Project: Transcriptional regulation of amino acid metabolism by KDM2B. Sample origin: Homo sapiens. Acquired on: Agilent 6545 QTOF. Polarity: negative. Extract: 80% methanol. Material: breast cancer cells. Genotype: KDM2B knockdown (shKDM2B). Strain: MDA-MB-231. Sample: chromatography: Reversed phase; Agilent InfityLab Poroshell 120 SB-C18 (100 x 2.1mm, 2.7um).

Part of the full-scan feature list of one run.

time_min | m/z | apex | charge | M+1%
7.44 | 287.114 | 6.9e4 | - | -
7.45 | 168.835 | 4.7e4 | - | -
7.46 | 581.737 | 2.6e5 | 2 | 57
7.46 | 259.001 | 2.0e5 | - | -
7.46 | 375.166 | 8.2e4 | - | -
7.47 | 358.198 | 7.5e4 | - | -
7.47 | 717.873 | 5.1e4 | 2 | 60
7.48 | 716.812 | 7.2e4 | 2 | 66
7.49 | 131.070 | 1.6e5 | - | -
7.49 | 546.220 | 1.5e5 | 2 | 54
7.52 | 339.102 | 6.4e4 | 1 | 21
7.52 | 172.097 | 4.5e4 | - | -
7.53 | 277.156 | 2.1e5 | 1 | 17
7.53 | 203.034 | 9.5e4 | - | -
7.53 | 435.225 | 8.6e4 | 1 | 24
7.54 | 231.050 | 6.7e4 | - | -
7.54 | 805.423 | 3.9e4 | 1 | 37
7.55 | 254.022 | 1.6e5 | - | -
7.56 | 170.986 | 4.0e4 | - | -
7.57 | 259.021 | 3.1e5 | - | -
7.57 | 590.768 | 3.4e4 | 2 | 77
7.58 | 273.098 | 1.9e5 | - | -
7.59 | 187.060 | 5.2e4 | - | -
7.59 | 394.199 | 3.8e4 | 1 | 30
7.60 | 334.177 | 7.9e4 | 1 | 18
7.63 | 780.851 | 2.4e5 | 2 | 90
7.63 | 644.353 | 3.4e4 | 1 | 38
7.65 | 289.012 | 4.1e4 | - | -
7.65 | 131.012 | 7.7e4 | - | -
7.66 | 481.213 | 1.8e5 | 1 | 27
7.66 | 351.102 | 1.3e5 | 1 | 19
7.66 | 588.290 | 8.7e4 | 1 | 31
7.67 | 236.038 | 3.7e4 | - | -
7.68 | 171.065 | 5.0e4 | - | -
7.69 | 484.241 | 3.6e4 | 1 | 22
7.69 | 372.214 | 3.4e4 | - | -
7.70 | 159.065 | 1.5e5 | 1 | 9
7.71 | 192.066 | 1.1e5 | - | -
7.71 | 231.087 | 7.4e4 | - | -
7.71 | 127.075 | 5.6e4 | - | -
7.71 | 247.118 | 3.6e4 | - | -
7.72 | 586.252 | 8.0e4 | 2 | 58
7.72 | 131.070 | 9.0e4 | - | -
7.72 | 334.997 | 3.5e4 | - | -
7.74 | 373.209 | 2.9e5 | 1 | 18
7.74 | 339.102 | 1.0e5 | 1 | 14
7.74 | 409.186 | 3.4e4 | - | -
7.75 | 364.188 | 5.8e4 | 1 | 21
7.76 | 950.540 | 9.0e4 | 2 | 101
7.76 | 558.215 | 4.5e4 | 1 | 26
7.76 | 973.542 | 4.1e4 | 2 | 80
7.77 | 275.058 | 7.4e4 | - | -
7.77 | 927.533 | 4.1e4 | 2 | 99
7.78 | 355.073 | 2.4e5 | 1 | 20
7.78 | 667.190 | 2.3e5 | 1 | 32
7.78 | 874.885 | 1.3e5 | 2 | 105
7.78 | 202.038 | 7.3e4 | - | -
7.78 | 401.079 | 7.0e4 | 1 | 20
7.78 | 417.044 | 6.3e4 | 1 | 14
7.78 | 391.051 | 5.7e4 | 1 | 17
7.78 | 379.097 | 5.5e4 | 1 | 18
7.78 | 431.070 | 5.1e4 | - | -
7.78 | 257.005 | 4.6e4 | - | -
7.78 | 598.358 | 4.5e4 | 1 | 26
7.78 | 206.032 | 4.1e4 | - | -
7.78 | 396.088 | 3.8e4 | - | -
7.80 | 172.097 | 8.1e4 | - | -
7.80 | 170.986 | 4.6e4 | - | -
7.80 | 248.042 | 9.0e4 | - | -
7.80 | 739.352 | 5.5e4 | 1 | 40
7.81 | 207.012 | 1.2e5 | - | -
7.82 | 176.997 | 9.3e4 | - | -
7.82 | 815.379 | 6.8e4 | 2 | 74
7.82 | 473.238 | 5.1e4 | 1 | 23
7.82 | 451.257 | 4.1e4 | 1 | 28
7.83 | 441.228 | 2.4e5 | 1 | 22
7.83 | 226.994 | 1.3e5 | 1 | 6
7.83 | 277.050 | 8.5e4 | - | -
7.83 | 163.041 | 4.2e4 | - | -
7.84 | 293.045 | 3.9e4 | - | -
7.84 | 371.230 | 6.1e4 | 1 | 20
7.85 | 275.104 | 1.7e5 | - | -
7.85 | 301.129 | 4.5e4 | - | -
7.85 | 415.257 | 3.4e4 | 1 | 25
7.86 | 165.055 | 8.0e4 | - | -
7.87 | 329.160 | 4.6e4 | 1 | 22
7.87 | 328.225 | 4.1e4 | - | -
7.89 | 182.988 | 6.5e4 | - | -
7.90 | 313.133 | 1.4e5 | 1 | 15
7.90 | 962.911 | 1.0e5 | 2 | 77
7.90 | 168.835 | 4.6e4 | - | -
7.90 | 345.143 | 4.4e4 | - | -
7.92 | 207.029 | 4.8e4 | - | -
7.93 | 248.042 | 8.8e4 | - | -
7.94 | 801.378 | 6.9e4 | 2 | 94
7.95 | 229.108 | 1.0e5 | - | -
7.95 | 276.992 | 7.9e4 | - | -
7.96 | 209.003 | 8.8e4 | - | -
7.96 | 983.361 | 4.3e4 | 1 | 42
7.97 | 911.486 | 4.3e4 | 1 | 64
8.01 | 186.113 | 1.9e5 | - | -
8.02 | 428.142 | 6.9e4 | 1 | 25
8.02 | 295.076 | 6.8e4 | 1 | 15
8.02 | 513.283 | 4.0e4 | 1 | 32
8.02 | 170.027 | 4.0e4 | - | -
8.03 | 333.119 | 6.4e4 | 1 | 16
8.04 | 380.165 | 5.8e4 | 1 | 26
8.07 | 366.149 | 8.0e4 | 1 | 22
8.08 | 846.374 | 3.0e5 | 2 | 83
8.08 | 686.283 | 2.0e5 | 1 | 34
8.12 | 179.034 | 5.5e4 | - | -
8.14 | 597.332 | 9.2e4 | 2 | 63
8.14 | 206.082 | 5.3e4 | - | -
8.14 | 188.997 | 4.8e4 | - | -
8.17 | 223.019 | 1.0e5 | - | -
8.18 | 247.118 | 1.5e5 | - | -
8.18 | 340.225 | 3.4e4 | 1 | 23
8.18 | 333.039 | 3.4e4 | - | -
8.19 | 473.226 | 1.6e5 | 1 | 24
8.19 | 479.197 | 7.9e4 | 1 | 31
8.19 | 210.999 | 7.3e4 | - | -
8.20 | 527.215 | 2.9e5 | 1 | 33
8.20 | 133.011 | 3.8e4 | - | -
8.21 | 805.835 | 6.8e4 | 2 | 67
8.22 | 449.241 | 1.8e5 | 1 | 25
8.22 | 390.148 | 3.5e4 | - | -
8.24 | 346.181 | 7.4e4 | 1 | 26
8.24 | 521.211 | 5.7e4 | 1 | 33
8.27 | 199.097 | 1.2e5 | 1 | 10
8.29 | 311.140 | 1.4e5 | 1 | 22
8.29 | 164.034 | 7.0e4 | - | -
8.30 | 362.209 | 1.3e5 | 1 | 19
8.30 | 809.399 | 3.9e4 | 2 | 76
8.31 | 323.070 | 5.9e4 | 1 | 20
8.31 | 196.025 | 5.8e4 | - | -
8.33 | 569.281 | 5.8e4 | 2 | 54
8.33 | 236.999 | 3.8e4 | - | -
8.34 | 144.044 | 6.5e4 | - | -
8.35 | 223.024 | 2.5e5 | 1 | 12
8.35 | 165.018 | 1.4e5 | - | -
8.37 | 188.997 | 4.0e4 | - | -
8.42 | 1007.079 | 3.5e4 | 2 | 77
8.43 | 273.135 | 8.6e4 | - | -
8.44 | 371.059 | 1.0e5 | 1 | 19
8.44 | 189.018 | 5.7e4 | - | -
8.44 | 780.888 | 5.6e4 | 2 | 104
8.44 | 302.991 | 3.3e4 | - | -
8.45 | 257.103 | 1.3e5 | 1 | 16
8.45 | 197.081 | 3.3e4 | - | -
8.47 | 1096.037 | 4.0e4 | 2 | 93
8.50 | 776.813 | 1.4e5 | 2 | 84
8.51 | 458.106 | 9.4e4 | 1 | 24
8.55 | 393.192 | 7.3e4 | 1 | 16
8.55 | 406.199 | 3.6e4 | 1 | 23
8.56 | 202.038 | 5.9e4 | - | -
8.56 | 330.203 | 4.4e4 | - | -
8.57 | 99.007 | 3.5e4 | - | -
8.60 | 469.267 | 1.5e5 | 1 | 22
8.61 | 573.117 | 9.6e4 | 1 | 25
8.61 | 157.086 | 5.7e4 | - | -
8.61 | 392.183 | 4.3e4 | - | -
8.62 | 285.001 | 6.6e4 | - | -
8.63 | 359.171 | 5.0e4 | - | -
8.63 | 527.252 | 4.5e4 | 1 | 27
8.63 | 321.057 | 4.4e4 | - | -
8.63 | 387.203 | 3.6e4 | 1 | 19
8.63 | 238.995 | 3.4e4 | - | -
8.64 | 792.877 | 2.2e5 | 2 | 82
8.64 | 267.010 | 4.7e4 | - | -
8.65 | 358.198 | 3.9e4 | - | -
8.66 | 348.193 | 1.3e5 | 1 | 22
8.67 | 127.075 | 2.8e5 | - | -
8.67 | 347.135 | 1.2e5 | - | -
8.69 | 201.022 | 5.9e4 | - | -
8.70 | 342.240 | 2.4e5 | 1 | 17
8.70 | 244.985 | 1.6e5 | - | -
8.71 | 314.209 | 6.7e4 | - | -
8.71 | 407.207 | 5.9e4 | 1 | 20
8.71 | 98.948 | 4.2e4 | - | -
8.71 | 185.081 | 3.7e4 | - | -
8.74 | 759.182 | 3.3e5 | 1 | 31
8.74 | 379.087 | 2.2e5 | 2 | 35
8.74 | 281.005 | 3.7e4 | - | -
8.75 | 267.051 | 1.8e5 | 1 | 15
8.75 | 333.018 | 5.7e4 | - | -
8.76 | 497.240 | 4.5e4 | 1 | 29
8.76 | 281.025 | 3.3e4 | - | -
8.77 | 192.989 | 1.1e5 | - | -
8.77 | 330.203 | 7.7e4 | - | -
8.78 | 257.103 | 1.4e5 | 1 | 13
8.78 | 986.966 | 1.3e5 | 2 | 109
8.78 | 223.019 | 1.2e5 | - | -
8.78 | 168.029 | 6.1e4 | - | -
8.78 | 479.161 | 4.5e4 | 1 | 30
8.78 | 197.081 | 4.4e4 | - | -
8.78 | 378.204 | 3.3e4 | 1 | 22
8.79 | 347.135 | 2.2e5 | 1 | 17
8.82 | 267.011 | 4.3e4 | - | -
8.83 | 372.214 | 6.1e4 | - | -
8.84 | 180.988 | 1.2e5 | - | -
8.84 | 271.119 | 4.6e4 | - | -
8.86 | 224.918 | 1.7e5 | - | -
8.86 | 270.117 | 7.2e4 | - | -
8.86 | 400.164 | 3.8e4 | - | -
8.87 | 403.556 | 5.9e4 | - | -
8.87 | 321.057 | 4.7e4 | - | -
8.88 | 566.310 | 2.0e5 | 1 | 37
8.91 | 724.898 | 5.7e4 | 2 | 78
8.91 | 928.486 | 4.4e4 | 2 | 88
8.91 | 905.481 | 4.2e4 | 2 | 90
8.92 | 721.297 | 7.2e4 | 1 | 45
8.92 | 166.014 | 3.6e4 | - | -
8.95 | 374.213 | 2.8e5 | 1 | 20
8.95 | 458.106 | 1.3e5 | 1 | 20
8.95 | 274.061 | 3.9e4 | - | -
8.95 | 410.189 | 3.5e4 | - | -
8.96 | 286.996 | 8.6e4 | - | -
8.96 | 222.077 | 3.7e4 | - | -
8.96 | 287.150 | 3.6e4 | - | -
8.97 | 229.108 | 1.5e5 | - | -
8.97 | 231.050 | 8.0e4 | - | -
8.98 | 164.926 | 1.1e5 | - | -
8.98 | 289.012 | 6.8e4 | - | -
8.99 | 173.081 | 9.2e4 | - | -
8.99 | 256.155 | 6.1e4 | - | -
9.00 | 274.112 | 8.7e4 | - | -
9.01 | 137.023 | 2.0e5 | - | -
9.01 | 662.333 | 5.3e4 | 2 | 79
9.01 | 653.776 | 3.5e4 | 2 | 61
9.02 | 227.092 | 1.4e5 | 1 | 13
9.02 | 303.007 | 3.9e4 | - | -
9.03 | 479.197 | 1.0e5 | 1 | 20
9.03 | 173.045 | 8.8e4 | - | -
9.03 | 462.192 | 4.4e4 | 1 | 34
9.04 | 287.114 | 5.2e4 | - | -
9.04 | 372.156 | 3.4e4 | - | -
9.04 | 293.006 | 6.2e4 | - | -
9.05 | 235.041 | 5.3e4 | - | -
9.08 | 379.097 | 2.0e5 | 1 | 17
9.08 | 315.145 | 9.2e4 | 1 | 18
9.08 | 173.081 | 8.3e4 | - | -
9.08 | 336.994 | 4.1e4 | - | -
9.08 | 206.033 | 3.6e4 | - | -
9.09 | 534.293 | 4.3e4 | 1 | 29
9.09 | 697.344 | 6.9e4 | 2 | 86
9.09 | 245.103 | 6.0e4 | - | -
9.09 | 303.008 | 4.1e4 | - | -
9.09 | 253.145 | 3.3e4 | 1 | 18
9.10 | 526.722 | 4.4e4 | 2 | 57
9.11 | 573.116 | 1.3e5 | 1 | 31
9.11 | 712.310 | 1.1e5 | 2 | 85
9.14 | 342.239 | 1.3e5 | 1 | 18
9.14 | 238.995 | 4.1e4 | - | -
9.14 | 616.242 | 4.0e4 | 2 | 59
9.14 | 387.010 | 3.5e4 | - | -
9.15 | 478.243 | 7.6e4 | 1 | 21
9.15 | 353.024 | 3.5e4 | - | -
9.17 | 231.087 | 1.1e5 | - | -
9.18 | 1078.046 | 1.1e5 | 2 | 118
9.19 | 143.070 | 5.3e4 | - | -
9.19 | 289.129 | 4.9e4 | - | -
9.19 | 188.997 | 4.0e4 | - | -
9.20 | 710.321 | 4.4e4 | 1 | 42
9.22 | 247.001 | 2.0e5 | - | -
9.22 | 462.192 | 4.6e4 | 1 | 21
9.23 | 513.156 | 1.8e5 | 1 | 28
9.23 | 239.092 | 4.1e4 | 1 | 16
9.24 | 415.075 | 3.7e4 | - | -
9.25 | 192.048 | 8.3e4 | - | -
9.25 | 269.005 | 5.7e4 | - | -
9.25 | 335.108 | 3.4e4 | - | -
9.25 | 438.134 | 3.4e4 | - | -
9.25 | 401.078 | 3.3e4 | - | -
9.25 | 256.155 | 5.9e4 | - | -
9.25 | 179.014 | 3.8e4 | - | -
9.25 | 297.036 | 3.5e4 | - | -
9.25 | 948.469 | 3.4e4 | 1 | 61
9.26 | 173.081 | 1.4e5 | - | -
9.26 | 795.318 | 4.0e4 | 2 | 62
9.27 | 379.588 | 5.5e4 | - | -
9.27 | 601.300 | 5.3e4 | 1 | 37
9.27 | 259.118 | 5.0e4 | - | -
9.27 | 624.755 | 3.6e4 | 2 | 81
9.28 | 779.433 | 5.1e4 | 1 | 41
9.28 | 171.102 | 3.9e4 | - | -
9.30 | 996.447 | 3.7e4 | 1 | 55
9.30 | 142.990 | 3.8e4 | - | -
9.32 | 334.997 | 6.9e4 | - | -
9.32 | 237.035 | 5.9e4 | - | -
9.33 | 176.997 | 1.2e5 | - | -
9.33 | 351.008 | 7.6e4 | - | -
9.33 | 313.032 | 3.7e4 | - | -
9.36 | 179.034 | 4.6e4 | - | -
9.39 | 513.156 | 2.3e5 | 1 | 24
9.39 | 213.014 | 1.8e5 | 1 | 8
9.40 | 754.855 | 7.8e4 | 2 | 65
9.40 | 258.171 | 7.5e4 | - | -
9.40 | 189.112 | 6.1e4 | - | -
9.40 | 186.998 | 5.4e4 | - | -
9.40 | 419.089 | 5.4e4 | 1 | 19
9.40 | 345.086 | 5.4e4 | - | -
9.40 | 375.100 | 5.3e4 | 1 | 27
9.40 | 273.125 | 4.9e4 | - | -
9.41 | 400.164 | 6.2e4 | - | -
9.41 | 297.135 | 4.9e4 | 1 | 12
9.41 | 447.262 | 4.6e4 | 1 | 43
9.41 | 752.386 | 4.0e4 | 2 | 82
9.42 | 479.160 | 8.6e4 | 1 | 23
9.42 | 257.006 | 5.2e4 | - | -
9.42 | 244.155 | 3.8e4 | - | -
9.44 | 276.992 | 2.8e5 | - | -
9.44 | 493.267 | 7.7e4 | 1 | 27
9.46 | 200.128 | 1.3e5 | - | -
9.46 | 228.990 | 1.3e5 | - | -
9.46 | 406.199 | 4.0e4 | - | -
9.47 | 1051.529 | 1.2e5 | 2 | 115
9.47 | 315.145 | 7.1e4 | - | -
9.47 | 273.135 | 3.8e4 | - | -
9.49 | 609.260 | 3.0e5 | 2 | 58
9.52 | 98.948 | 3.6e4 | - | -
9.54 | 375.100 | 1.1e5 | 1 | 29
9.54 | 142.990 | 4.1e4 | - | -
9.55 | 343.089 | 2.5e5 | 1 | 20
9.55 | 231.050 | 1.1e5 | - | -
9.55 | 273.125 | 6.7e4 | - | -
9.55 | 659.224 | 5.1e4 | 1 | 35
9.56 | 373.084 | 2.2e5 | 1 | 20
9.56 | 387.078 | 1.3e5 | 1 | 18
9.56 | 283.021 | 5.8e4 | - | -
9.56 | 703.211 | 5.5e4 | 1 | 39
9.56 | 189.018 | 5.0e4 | - | -
9.56 | 165.037 | 3.8e4 | - | -
9.56 | 435.054 | 3.6e4 | - | -
9.57 | 513.156 | 1.6e5 | 1 | 26
9.58 | 258.171 | 7.0e4 | - | -
9.59 | 209.003 | 1.5e5 | - | -
9.59 | 144.991 | 1.0e5 | - | -
9.59 | 265.032 | 7.1e4 | - | -
9.59 | 289.012 | 7.0e4 | - | -
9.59 | 427.041 | 3.4e4 | - | -
9.59 | 1160.606 | 3.3e4 | 2 | 135
9.60 | 317.006 | 7.6e4 | - | -
9.60 | 454.112 | 6.0e4 | 1 | 28
9.61 | 206.988 | 7.0e4 | - | -
9.61 | 331.023 | 5.8e4 | - | -
9.61 | 157.050 | 4.1e4 | - | -
9.61 | 143.070 | 3.4e4 | - | -
9.63 | 317.124 | 4.0e4 | - | -
9.65 | 189.112 | 7.7e4 | - | -
9.65 | 361.150 | 5.4e4 | 1 | 18
9.65 | 241.010 | 2.5e5 | - | -
9.65 | 211.097 | 5.1e4 | - | -
9.66 | 738.320 | 4.2e4 | 2 | 80
9.68 | 866.356 | 1.1e5 | 2 | 106
9.68 | 257.140 | 7.0e4 | - | -
9.69 | 243.123 | 1.4e5 | 1 | 11
9.69 | 173.045 | 8.9e4 | - | -
9.69 | 438.134 | 7.1e4 | 1 | 22
9.69 | 1105.484 | 4.9e4 | 2 | 80
9.70 | 513.249 | 3.9e4 | 1 | 24
9.71 | 333.018 | 1.1e5 | - | -
9.73 | 356.256 | 5.2e4 | - | -
9.74 | 294.982 | 3.7e4 | - | -
9.74 | 914.469 | 1.1e5 | 2 | 96
9.74 | 511.133 | 7.0e4 | 1 | 25
9.75 | 891.464 | 2.4e5 | 2 | 90
9.76 | 909.455 | 6.4e4 | 2 | 125
9.76 | 955.984 | 4.4e4 | 2 | 99
9.79 | 563.730 | 4.0e4 | 2 | 78
9.80 | 801.835 | 5.9e4 | 1 | 32
9.80 | 408.124 | 4.4e4 | - | -
9.80 | 143.070 | 3.4e4 | - | -
9.81 | 256.155 | 9.8e4 | - | -
9.81 | 885.867 | 8.1e4 | 2 | 102
9.81 | 188.039 | 3.6e4 | - | -
9.82 | 802.336 | 3.9e4 | 2 | 49
9.84 | 245.139 | 3.8e4 | - | -
9.85 | 255.114 | 1.8e5 | - | -
9.85 | 229.108 | 5.0e4 | - | -
9.86 | 210.999 | 4.8e4 | - | -
9.87 | 269.042 | 4.5e4 | - | -
9.87 | 359.135 | 4.3e4 | 1 | 15
9.88 | 287.032 | 8.0e4 | - | -
9.89 | 189.018 | 4.6e4 | - | -
9.89 | 403.198 | 3.8e4 | 1 | 20
9.90 | 231.123 | 2.1e5 | - | -
9.90 | 213.113 | 6.0e4 | 1 | 15
9.92 | 145.086 | 2.6e5 | - | -
9.92 | 336.193 | 7.5e4 | 1 | 21
9.94 | 766.406 | 4.3e4 | 2 | 93
9.94 | 267.091 | 4.0e4 | - | -
9.94 | 125.096 | 7.2e4 | - | -
9.95 | 209.079 | 1.3e5 | 1 | 10
9.98 | 361.150 | 5.5e4 | 1 | 18
10.01 | 209.003 | 1.2e5 | - | -
10.01 | 315.145 | 6.1e4 | 1 | 16
10.01 | 379.143 | 5.4e4 | 1 | 19
10.02 | 355.021 | 1.5e5 | - | -
10.02 | 825.920 | 1.4e5 | 2 | 101
10.03 | 371.059 | 8.8e4 | - | -
